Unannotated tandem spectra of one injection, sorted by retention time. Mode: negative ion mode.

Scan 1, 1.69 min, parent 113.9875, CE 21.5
68.994   100%; 69.998   82%; 97.930   24%; 113.987   21%; 71.030   17%; 64.915   3%

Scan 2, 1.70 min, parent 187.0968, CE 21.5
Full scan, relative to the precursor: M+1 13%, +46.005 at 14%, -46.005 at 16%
187.097   100%; 125.096   35%; 113.925   23%; 99.924   19%; 97.930   7%; 98.937   6%; 115.919   4%; 59.012   4%; 159.892   4%; 142.897   4%; 134.032   3%; 77.047   3%

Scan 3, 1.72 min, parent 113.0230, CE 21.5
68.994   100%

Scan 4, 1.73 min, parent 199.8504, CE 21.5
199.850   100%; 181.162   2%; 138.050   2%

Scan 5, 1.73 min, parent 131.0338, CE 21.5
99.924   100%; 113.925   91%; 87.044   14%; 131.034   13%; 85.064   11%; 122.135   7%

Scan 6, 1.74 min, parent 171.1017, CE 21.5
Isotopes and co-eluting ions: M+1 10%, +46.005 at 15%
171.102   100%; 127.075   47%; 115.920   43%; 99.924   10%; 120.900   8%; 50.982   7%

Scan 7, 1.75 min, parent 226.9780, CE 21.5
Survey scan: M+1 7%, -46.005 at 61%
112.984   100%; 68.994   7%; 74.071   4%

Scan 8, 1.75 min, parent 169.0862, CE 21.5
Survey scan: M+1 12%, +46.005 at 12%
125.096   100%; 169.086   52%; 131.879   8%; 68.964   6%

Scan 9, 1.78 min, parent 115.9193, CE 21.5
115.919   100%; 99.924   12%

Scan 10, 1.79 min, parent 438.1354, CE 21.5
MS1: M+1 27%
241.217   100%; 393.137   53%; 144.922   48%; 99.924   46%; 115.919   32%; 434.216   7%

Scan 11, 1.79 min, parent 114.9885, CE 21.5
99.924   100%; 68.994   18%; 97.930   10%; 114.988   3%; 83.929   2%

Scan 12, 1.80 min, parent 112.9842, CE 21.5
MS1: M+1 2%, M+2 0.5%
68.994   100%; 112.984   10%

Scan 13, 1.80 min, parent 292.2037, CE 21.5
292.203   100%; 124.895   3%

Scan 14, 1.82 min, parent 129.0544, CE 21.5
99.925   100%; 85.028   73%; 52.920   43%; 51.021   35%

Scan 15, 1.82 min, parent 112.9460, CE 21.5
68.994   100%

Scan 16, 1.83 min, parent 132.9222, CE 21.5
115.919   100%; 132.922   20%; 100.932   6%; 116.920   5%

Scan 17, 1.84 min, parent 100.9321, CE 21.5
100.932   100%; 83.929   1%; 51.032   1%

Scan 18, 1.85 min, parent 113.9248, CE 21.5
113.925   100%; 68.994   41%; 69.998   40%; 97.930   11%; 73.972   2%

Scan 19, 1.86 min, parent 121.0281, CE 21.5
121.028   100%; 70.376   12%; 70.380   11%; 100.170   3%; 116.528   3%; 91.160   3%; 50.574   3%

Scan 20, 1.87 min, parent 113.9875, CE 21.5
68.994   100%; 69.998   99%; 97.930   31%; 113.987   22%

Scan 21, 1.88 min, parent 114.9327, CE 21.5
114.933   100%; 99.924   72%; 68.994   20%; 97.930   11%

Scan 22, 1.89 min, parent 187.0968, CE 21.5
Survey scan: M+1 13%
187.097   100%; 125.096   44%; 113.925   22%; 99.924   18%; 97.930   11%; 142.928   7%; 98.938   5%; 115.920   5%; 50.962   3%

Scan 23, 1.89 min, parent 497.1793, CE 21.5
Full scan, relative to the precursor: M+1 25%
112.984   100%; 68.994   11%; 445.458   5%; 269.069   5%; 449.778   5%; 388.426   5%; 213.897   5%; 234.746   5%; 143.864   4%

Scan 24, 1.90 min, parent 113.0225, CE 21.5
68.994   100%

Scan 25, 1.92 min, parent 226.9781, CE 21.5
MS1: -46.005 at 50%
112.984   100%; 68.994   7%; 115.152   4%

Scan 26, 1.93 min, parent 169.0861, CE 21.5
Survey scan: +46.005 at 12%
125.096   100%; 169.086   36%; 71.049   10%; 122.868   6%

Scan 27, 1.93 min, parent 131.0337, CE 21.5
99.924   100%; 113.925   67%; 87.043   21%; 131.033   12%; 85.065   8%; 93.947   8%; 65.973   7%

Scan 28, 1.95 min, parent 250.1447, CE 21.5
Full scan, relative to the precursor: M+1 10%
250.145   100%; 70.074   14%; 70.070   5%; 101.998   2%; 141.000   2%

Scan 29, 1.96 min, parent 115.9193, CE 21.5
115.919   100%; 99.924   10%

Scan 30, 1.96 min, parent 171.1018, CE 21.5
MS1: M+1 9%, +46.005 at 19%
171.102   100%; 115.919   53%; 127.075   35%; 99.924   19%; 113.925   16%; 127.111   10%; 97.930   10%; 127.956   10%; 114.933   9%; 141.089   7%; 131.929   7%; 132.834   6%; 56.936   6%

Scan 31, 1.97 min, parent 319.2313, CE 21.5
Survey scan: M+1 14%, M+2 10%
319.231   100%; 283.342   3%; 106.045   2%

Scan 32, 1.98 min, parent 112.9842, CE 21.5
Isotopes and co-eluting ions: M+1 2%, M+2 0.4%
68.994   100%; 112.984   10%

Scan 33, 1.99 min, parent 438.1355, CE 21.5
241.217   100%; 393.140   22%; 99.924   18%; 144.922   12%; 115.919   10%; 196.037   8%; 124.949   4%; 409.150   3%; 135.085   3%; 117.947   3%

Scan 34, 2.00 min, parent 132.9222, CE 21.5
115.919   100%; 132.922   19%; 100.932   5%; 116.919   5%; 70.997   3%

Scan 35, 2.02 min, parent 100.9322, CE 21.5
100.932   100%; 62.940   1%; 83.929   1%; 70.025   1%

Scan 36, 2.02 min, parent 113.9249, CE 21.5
113.925   100%; 69.998   39%; 68.994   39%; 97.930   9%

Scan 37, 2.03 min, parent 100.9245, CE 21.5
100.924   100%; 70.925   3%; 70.930   1%

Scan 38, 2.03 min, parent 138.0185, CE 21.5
138.018   100%; 52.956   8%; 121.162   8%; 114.065   8%

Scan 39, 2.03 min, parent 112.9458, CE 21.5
68.994   100%

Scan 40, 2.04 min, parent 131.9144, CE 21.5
115.919   100%; 99.924   32%; 100.932   5%

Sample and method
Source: Solanum lycopersicum
MS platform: Thermo Q Exactive Plus Orbitrap
Material: roots
Treatment: hypoxia (48 h waterlogging)
Strain: Moneymaker
Extract: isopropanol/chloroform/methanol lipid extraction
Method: C30 reversed phase, negative mode
Sample: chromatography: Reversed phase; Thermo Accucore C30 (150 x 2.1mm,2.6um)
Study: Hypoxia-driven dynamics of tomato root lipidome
